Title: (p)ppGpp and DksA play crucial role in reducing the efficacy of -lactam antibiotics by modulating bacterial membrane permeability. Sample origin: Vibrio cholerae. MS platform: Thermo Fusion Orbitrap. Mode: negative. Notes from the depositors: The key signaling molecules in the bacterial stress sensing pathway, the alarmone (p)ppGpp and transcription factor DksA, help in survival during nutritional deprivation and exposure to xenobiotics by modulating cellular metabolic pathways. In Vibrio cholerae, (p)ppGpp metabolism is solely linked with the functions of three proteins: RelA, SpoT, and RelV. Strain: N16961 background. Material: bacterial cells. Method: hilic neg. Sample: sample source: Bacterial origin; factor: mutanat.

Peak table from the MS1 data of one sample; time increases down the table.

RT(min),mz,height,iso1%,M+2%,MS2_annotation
2.89,256.7672,8.1e4,-,-,
2.89,215.1402,7.1e4,-,-,
2.89,330.6998,7.0e4,-,-,
2.89,260.7615,6.4e4,-,-,
2.89,162.0420,6.3e4,-,-,
2.89,162.8422,5.5e4,-,-,
2.92,286.1774,8.3e4,-,-,
2.95,155.0349,1.8e5,-,-,C7H7O4-
2.98,197.8079,8.8e4,-,-,
3.01,274.0935,9.0e6,12,1,C11H16NO7-
3.01,549.1940,1.3e6,24,-,C22H33N2O14-
3.01,310.0701,1.1e6,13,32,C11H17ClNO7-
3.01,337.0891,3.9e5,11,2,
3.01,348.0259,2.3e5,14,40,
3.01,374.0186,1.7e5,-,-,
3.01,421.9586,1.0e5,13,74,
3.01,497.8884,6.3e4,-,-,
3.01,332.0520,5.5e4,-,-,
3.13,218.1035,1.3e6,10,-,
3.13,160.0614,5.5e5,-,-,C6H11NO4 [M-H]-
3.13,254.0802,2.0e5,-,-,C9H17NO5 [M+Cl]-
3.13,256.0773,6.3e4,-,-,
3.16,300.1818,2.9e5,16,-,C15H26NO5-
3.16,231.1351,2.7e5,11,-,C10H19N2O4-
3.16,152.9957,2.0e5,-,-,
3.19,103.0399,1.7e5,-,-,C4H7O3-
3.19,131.0348,1.0e5,-,-,C5H7O4-
3.19,110.0358,6.9e4,-,-,
3.19,343.1989,6.0e4,21,-,
3.21,171.0298,8.5e4,-,-,
3.21,121.0293,8.2e4,-,-,
3.21,293.0660,7.3e4,10,37,
3.21,158.9889,6.6e4,-,-,
3.21,135.9208,6.6e4,-,-,
3.21,288.1567,6.5e4,12,-,
3.24,115.0763,9.1e4,-,-,
3.27,118.9306,7.5e4,-,-,
3.27,217.1194,6.4e4,10,-,C9H17N2O4-
3.27,200.0564,6.0e4,-,-,
3.30,144.1110,6.5e4,-,-,
3.36,146.0457,4.7e5,6,-,
3.39,414.9388,8.5e4,-,-,
3.39,416.9360,5.8e4,14,27,
3.42,218.1034,2.1e5,12,-,
3.42,137.0355,1.6e5,7,-,C6H5N2O2-
3.42,160.0614,8.4e4,-,-,
3.48,683.0198,6.6e4,-,-,
3.51,341.0062,3.3e5,13,36,
3.51,365.0506,2.7e5,14,7,
3.54,571.1311,2.8e5,20,29,C20H24ClN8O10-
3.54,573.1104,2.3e5,22,7,
3.54,376.9829,6.5e4,-,-,
3.54,645.0639,5.8e4,24,77,
3.57,535.1544,4.6e5,21,4,C20H23N8O10-
3.57,351.0350,2.0e5,15,8,
3.57,609.0873,8.6e4,-,-,
3.57,647.0431,6.6e4,23,46,
3.60,267.0737,1.3e7,11,1,
3.60,303.0503,1.8e6,11,32,
3.63,128.0351,5.0e5,5,-,
3.63,268.0710,1.7e5,11,-,
3.63,135.0311,1.1e5,6,-,
3.66,330.0693,1.7e5,-,-,C10H12N5O8-
3.69,231.1351,6.3e4,9,-,C10H19N2O4-
3.81,300.1818,9.0e4,18,-,
3.86,150.0420,1.2e6,6,-,guanine; C5H5N5O [M-H]-
3.86,133.0154,6.7e4,-,-,
3.86,333.8842,5.6e4,-,-,
3.89,186.0188,9.4e4,7,36,
3.95,266.0897,1.1e5,-,-,C10H12N5O4-
4.04,283.0686,4.5e5,11,1,
4.13,118.9306,8.4e4,-,-,
4.13,127.0011,6.3e4,-,-,
4.16,138.0195,4.3e5,-,-,
4.16,137.0355,1.8e5,7,-,C6H5N2O2-
4.16,128.9594,8.9e4,-,-,
4.16,135.9208,5.7e4,-,-,
4.19,177.0404,2.5e5,6,-,2-keto-3-deoxy-d-gluconic acid; C6H10O6 [M-H]-
4.19,92.9278,1.2e5,-,-,
4.19,269.0548,9.7e4,-,-,C8H14ClN2O6-
4.19,279.0391,8.8e4,-,-,
4.19,94.9249,7.7e4,-,-,
4.22,278.0551,9.9e4,10,32,
4.25,242.0783,1.4e5,9,-,
4.25,101.0606,6.5e4,-,-,
4.28,121.0293,7.9e4,10,-,
4.31,142.9751,2.3e5,-,-,
4.34,146.0457,3.9e5,6,-,
4.34,144.1109,6.8e4,-,-,
4.40,243.0624,1.7e5,-,-,
4.43,143.1076,7.5e5,-,-,C8H15O2-
4.57,256.0595,2.7e6,9,32,
4.57,267.0737,1.1e6,10,-,
4.57,128.0352,7.3e5,5,-,
4.57,303.0503,5.1e5,-,-,
4.57,108.9018,4.5e5,-,-,
4.57,110.8988,3.0e5,-,-,
4.57,279.0391,2.7e5,10,34,
4.57,305.0474,1.6e5,-,-,
4.57,274.0934,1.3e5,-,-,
4.57,390.0825,1.0e5,11,32,
4.57,334.6943,8.0e4,-,-,
4.57,256.7672,7.0e4,-,-,
4.57,162.8423,6.6e4,-,-,
4.57,135.0311,5.9e4,-,-,
4.57,330.6999,5.7e4,-,-,
4.57,164.8394,5.7e4,-,-,
4.60,332.6970,1.0e5,-,-,
4.60,258.7643,9.9e4,-,-,
4.63,164.0716,8.5e5,10,-,C9H11NO2 [M-H]-
4.63,121.0293,7.4e4,-,-,
4.66,283.0784,2.1e5,9,4,
4.69,220.0827,7.4e4,10,-,
4.75,130.0872,1.6e6,7,-,
4.78,283.0686,2.7e5,11,-,
4.84,215.0328,2.0e6,7,33,
4.84,356.0171,1.8e5,10,37,
4.84,366.0459,1.2e5,13,6,
4.87,318.0612,1.9e6,10,32,
4.87,179.0561,2.4e5,6,-,
4.87,267.0737,2.3e5,12,-,C10H11N4O5-
4.87,303.0503,8.8e4,-,-,C10H12ClN4O5-
4.87,150.0420,6.5e4,-,-,C5H4N5O-
4.90,282.0846,5.9e6,11,1,
4.90,380.0616,1.5e5,15,7,C10H15N5O9P-
4.90,565.1763,1.1e5,21,-,C20H25N10O10-
4.90,283.0818,8.4e4,-,-,
4.93,601.1531,1.1e6,21,31,C20H26ClN10O10-
4.93,127.0399,1.4e5,8,-,C6H7O3-
4.93,279.0392,1.3e5,13,28,
4.93,171.0298,1.2e5,-,-,
4.93,675.0857,5.7e4,-,-,
4.96,391.9938,1.4e5,12,68,
4.96,467.9235,8.2e4,11,45,
4.96,465.9263,7.3e4,12,-,
4.99,117.0192,3.9e6,4,1,
4.99,73.0293,3.6e5,3,-,
4.99,99.0086,9.6e4,-,-,
4.99,187.0724,6.8e4,-,-,
4.99,400.1111,6.4e4,-,-,
5.14,255.8222,8.5e4,-,-,
5.17,128.9594,6.5e4,-,-,
5.20,121.0293,6.9e4,-,-,
5.23,160.8419,3.2e5,5,98,
5.23,92.9278,1.1e5,-,-,
5.23,257.8193,9.3e4,-,-,
5.23,164.8360,9.3e4,-,-,
5.23,215.0674,8.2e4,-,-,
5.23,332.6970,8.0e4,-,-,
5.23,303.0504,7.5e4,-,-,
5.23,94.9249,7.3e4,-,-,
5.23,153.8685,7.1e4,-,-,
5.32,148.0436,3.1e5,5,-,
5.35,118.0225,5.7e4,-,-,
5.44,197.8079,2.2e5,3,52,
5.44,195.8108,1.8e5,-,-,
5.44,217.0485,1.2e5,6,29,
5.44,181.0717,6.6e4,-,-,
5.49,173.0091,1.2e5,8,-,C6H5O6-
5.49,146.0821,6.0e4,-,-,C6H12NO3-
5.52,116.0715,9.8e5,6,-,
5.52,215.0328,7.7e5,7,33,
5.55,179.0561,1.4e5,-,-,
5.55,163.0400,5.9e4,11,-,
5.58,245.0433,3.3e6,7,1,C6H14O8P-
5.58,180.0666,5.8e5,-,-,
5.58,318.9759,1.1e5,7,38,
5.58,200.0565,6.0e4,-,-,
5.64,145.0141,4.6e5,4,-,C5H5O5-
5.64,114.0559,4.0e5,5,-,
5.64,101.0242,2.2e5,4,-,
5.67,217.0031,2.3e5,-,-,
5.73,142.9751,3.6e5,-,-,
5.73,145.0505,7.6e4,6,-,C6H9O4-
5.76,185.0455,1.5e5,8,-,C8H9O5-
5.76,141.0556,1.2e5,6,-,
5.76,127.0011,1.1e5,-,-,
5.76,97.0657,9.7e4,-,-,
5.76,157.9941,6.5e4,-,-,
5.79,237.0617,2.7e5,9,-,C8H13O8-
5.79,261.0552,9.6e4,11,-,C9H13N2O5S-
5.79,132.9463,9.2e4,-,-,
5.82,158.9889,1.1e5,-,-,
5.82,188.9362,7.0e4,-,-,
5.91,147.0297,1.8e6,5,1,C5H7O5-
5.91,129.0192,4.7e5,5,-,
5.91,174.0407,1.6e5,-,-,
5.94,257.0781,9.6e4,-,-,C10H13N2O6-
5.94,159.0774,9.4e4,-,-,C6H11N2O3-
5.97,304.9918,1.7e5,-,-,
5.97,71.0137,1.4e5,-,-,
5.97,89.0242,1.0e5,-,-,
5.97,244.9028,6.4e4,-,-,
6.00,133.0141,1.4e7,4,1,C4H5O5-
6.00,115.0035,1.7e6,4,-,C4H3O4-
6.00,382.5505,1.2e5,29,-,
6.03,338.5442,2.3e5,-,-,
6.06,606.0746,4.6e5,22,4,
6.06,88.0402,3.3e5,-,-,
6.06,302.5337,7.0e4,-,-,
6.06,318.0234,6.4e4,-,-,
6.09,146.0458,2.8e7,5,1,C5H8NO4-
6.09,102.0559,1.4e6,4,-,
6.09,331.0551,1.3e6,11,7,
6.09,369.0109,3.7e5,10,12,
6.09,315.0812,2.2e5,-,-,C10H16N2NaO8-
6.09,213.0170,2.2e5,5,-,C5H10O7P-
6.09,306.0767,1.9e5,-,-,
6.09,245.1144,1.2e5,-,-,
6.09,184.0017,1.2e5,-,-,
6.09,353.0370,1.2e5,-,-,
6.09,147.0427,1.0e5,-,-,
6.09,244.0230,9.4e4,-,-,
6.09,293.0993,7.7e4,-,-,
6.09,219.9785,7.4e4,-,-,
6.11,128.0352,3.1e6,5,1,
6.11,565.0479,2.9e5,15,-,Uridine diphosphate glucose; C15H24N2O17P2 [M-H]-
6.11,247.0937,1.8e5,-,-,C9H15N2O6-
6.11,281.9694,1.3e5,-,-,
6.11,173.0567,7.2e4,-,-,
6.11,132.8677,6.6e4,-,-,
6.14,488.1623,8.7e5,17,-,
6.14,96.9599,2.2e5,-,-,
6.14,132.0301,1.6e5,-,-,C4H7NO4 [M-H]-
6.14,98.0246,1.4e5,-,-,
6.14,118.0508,1.2e5,-,-,
6.14,316.0441,9.3e4,-,-,C8H15NO10P-
6.14,402.6678,7.5e4,41,-,
6.14,318.0597,6.2e4,-,-,
6.17,341.1091,8.5e5,12,2,
6.17,401.1302,6.5e5,14,-,
6.17,595.6637,6.1e5,49,-,
6.17,168.9907,5.1e5,3,-,
6.17,233.0780,3.8e5,8,-,
6.17,377.0858,3.1e5,14,29,
6.17,511.1071,2.3e5,-,-,
6.17,475.1307,1.3e5,-,-,C16H27O16-
6.17,571.1283,1.2e5,-,-,C17H32O19P-
6.17,387.1146,1.1e5,-,-,
6.17,513.1228,8.6e4,-,-,
6.17,303.0124,7.7e4,-,-,
6.17,338.9890,6.8e4,-,-,
6.20,171.0063,1.1e6,3,-,
6.20,323.0288,1.4e5,10,-,
6.20,399.0101,1.2e5,8,-,C8H17O14P2-
6.20,275.0887,1.1e5,-,-,C10H15N2O7-
6.20,346.0559,8.8e4,-,-,
6.20,401.0257,7.6e4,-,-,
6.20,341.0046,6.9e4,-,-,
6.20,535.0848,6.7e4,14,-,
6.20,304.1152,5.7e4,-,-,
6.23,229.0120,1.8e6,6,2,C5H10O8P-
6.23,300.0492,6.2e5,8,2,
6.23,313.0444,2.2e5,9,-,
6.23,524.6266,1.4e5,-,-,
6.23,217.0830,7.8e4,-,-,
6.23,134.8945,7.4e4,-,-,
6.23,74.0246,6.7e4,-,-,
6.23,459.0313,6.0e4,14,-,
6.26,290.0996,1.4e5,-,-,
6.26,138.9801,1.0e5,-,-,C2H4O5P-
6.26,243.0988,6.5e4,-,-,
6.29,145.0617,2.3e5,-,-,C5H9N2O3-
6.32,289.0332,2.5e5,8,-,C7H14O10P-
6.32,326.9890,2.0e5,5,-,C5H13O12P2-
6.32,173.0090,7.7e4,-,-,
6.32,489.0419,6.7e4,11,-,
6.32,322.0448,6.3e4,-,-,
6.35,96.9695,2.6e6,-,-,H2O4P-
6.35,194.9465,5.7e5,-,-,
6.35,78.9589,4.5e5,-,-,
6.35,176.9359,2.6e5,-,-,
6.35,154.9750,2.4e5,-,-,
6.35,232.9025,1.2e5,-,-,
6.35,292.9237,1.2e5,-,-,
6.35,394.9554,1.2e5,6,6,
6.35,131.0461,9.8e4,-,-,
6.35,492.9325,8.1e4,-,-,
6.35,104.0352,8.0e4,-,-,C3H6NO3-
6.35,305.0689,8.0e4,-,-,
6.35,266.9678,7.9e4,-,-,C3H9O10P2-
6.35,196.8949,6.9e4,-,-,
6.35,454.9766,5.7e4,-,-,
6.35,590.9096,5.6e4,-,-,
6.35,439.0861,5.6e4,-,-,
6.35,429.0207,5.5e4,-,-,
6.38,259.0226,3.5e6,7,2,
6.38,356.9996,7.1e5,8,2,C6H15O13P2-
6.38,312.0257,3.6e5,-,-,C5H16NO10P2-
6.38,519.0524,1.4e5,12,-,
6.38,474.0784,1.3e5,-,-,
6.38,199.0013,5.7e4,-,-,
6.38,611.1451,5.7e4,26,-,
6.41,214.0486,3.6e6,5,1,C5H13NO6P-
6.41,191.0197,1.8e6,7,1,Citric acid; C6H8O7 [M-H]-
6.41,111.0086,1.5e5,6,-,
6.41,349.9815,9.3e4,-,-,
6.41,447.9585,6.2e4,-,-,
6.44,460.2051,1.8e5,-,-,C18H30N5O9-
6.47,389.1680,1.3e5,-,-,C15H25N4O8-
6.47,330.8796,1.0e5,-,-,
6.50,368.8354,6.0e4,-,-,
6.53,318.1308,1.1e5,-,-,C12H20N3O7-
6.53,170.9021,8.5e4,-,-,
6.56,154.0621,1.0e5,6,-,C6H9N3O2 [M-H]-
6.62,98.9667,6.0e4,-,-,
6.65,108.9018,6.2e4,-,-,
6.68,121.0293,6.3e4,-,-,
6.71,563.1832,8.4e4,22,-,
6.71,503.1622,7.9e4,20,-,
6.71,122.0246,7.2e4,8,-,
6.85,155.0016,7.8e4,-,-,
6.85,231.1351,6.4e4,-,-,C10H19N2O4-
6.91,665.2151,8.0e4,28,-,
6.94,116.9723,6.5e4,-,-,
7.06,158.9699,6.4e4,-,-,
7.12,156.9908,2.2e7,4,7,
7.12,142.9751,2.5e6,3,7,
7.12,352.9450,1.6e6,10,21,
7.12,254.9680,1.2e6,6,14,
7.12,310.9345,6.4e5,8,21,
7.12,450.9220,5.8e5,-,-,
7.12,408.9115,5.0e5,8,26,
7.12,338.9294,3.4e5,7,22,
7.12,294.9032,2.6e5,6,23,
7.12,506.8885,2.6e5,-,-,
7.12,392.8802,2.3e5,-,-,
7.12,132.9463,1.8e5,-,-,
7.12,240.9523,1.8e5,-,-,
7.12,548.8992,1.7e5,-,-,
7.12,452.9200,1.6e5,-,-,
7.12,588.8344,1.5e5,-,-,
7.12,436.9064,1.5e5,-,-,
7.12,490.8573,1.3e5,-,-,
7.12,296.9188,1.2e5,-,-,
7.12,686.8115,1.1e5,-,-,
7.12,394.8958,1.1e5,-,-,
7.12,508.8865,1.0e5,-,-,
7.12,128.9594,9.8e4,-,-,
7.12,492.8727,7.5e4,-,-,
7.12,590.8327,6.2e4,-,-,
7.12,134.9433,5.9e4,-,-,
7.12,394.8784,5.8e4,-,-,
7.12,688.8098,5.6e4,-,-,
7.18,238.9940,5.7e5,-,-,
7.18,336.9711,4.1e5,-,-,
7.18,434.9482,1.1e5,-,-,
7.18,322.9555,8.1e4,-,-,
7.18,224.9784,7.6e4,-,-,
7.18,338.9693,6.0e4,-,-,
7.21,320.9971,7.8e5,9,7,
7.21,360.9897,3.0e5,-,-,
7.21,306.9815,1.5e5,-,-,
7.21,426.9615,9.3e4,-,-,
7.21,119.0168,8.4e4,-,-,
7.21,179.0381,8.3e4,-,-,
7.24,442.9927,1.5e5,-,-,
7.24,388.9845,1.1e5,-,-,
7.24,166.9836,8.3e4,-,-,
7.24,552.9910,7.9e4,-,-,
7.24,470.9876,7.2e4,-,-,
7.24,178.9726,6.0e4,-,-,
7.27,116.9723,3.8e5,-,-,
7.27,141.4631,1.0e5,-,-,
7.27,140.5726,9.9e4,-,-,
7.32,112.9855,2.1e5,-,-,
7.32,124.0014,1.9e5,-,-,
7.32,276.9919,1.9e5,-,-,
7.32,680.9581,6.8e4,24,-,
7.35,127.0011,8.3e6,3,1,
7.35,209.0043,1.4e6,5,1,
7.35,181.0094,4.2e5,-,-,
7.35,331.0000,3.1e5,11,-,
7.35,248.9970,2.1e5,-,-,
7.35,358.9951,2.1e5,9,-,
7.35,560.9781,2.0e5,-,-,
7.35,413.0032,2.0e5,9,-,
7.35,478.9749,1.7e5,13,-,
7.35,495.0061,1.6e5,-,-,
7.35,440.9980,1.5e5,-,-,
7.35,668.9776,1.4e5,46,-,
7.35,762.9615,1.1e5,20,22,
7.35,627.9762,1.1e5,14,-,
7.35,614.9864,9.5e4,-,-,
7.35,586.9743,7.5e4,48,-,
7.35,532.9832,6.8e4,-,-,
7.35,661.9697,5.7e4,-,-,
7.38,291.0075,3.4e6,8,1,
7.38,373.0105,3.2e6,10,2,
7.38,263.0127,1.8e6,6,2,
7.38,427.0185,1.2e6,10,2,
7.38,492.9907,8.7e5,11,3,
7.38,410.9874,7.1e5,10,3,
7.38,642.9812,2.2e5,14,8,
7.38,724.9844,1.6e5,21,-,
7.38,280.9787,1.6e5,10,37,
7.38,844.9648,1.4e5,17,17,
7.38,862.0046,1.3e5,21,-,
7.38,118.9694,1.3e5,-,-,
7.38,444.9849,1.3e5,-,-,
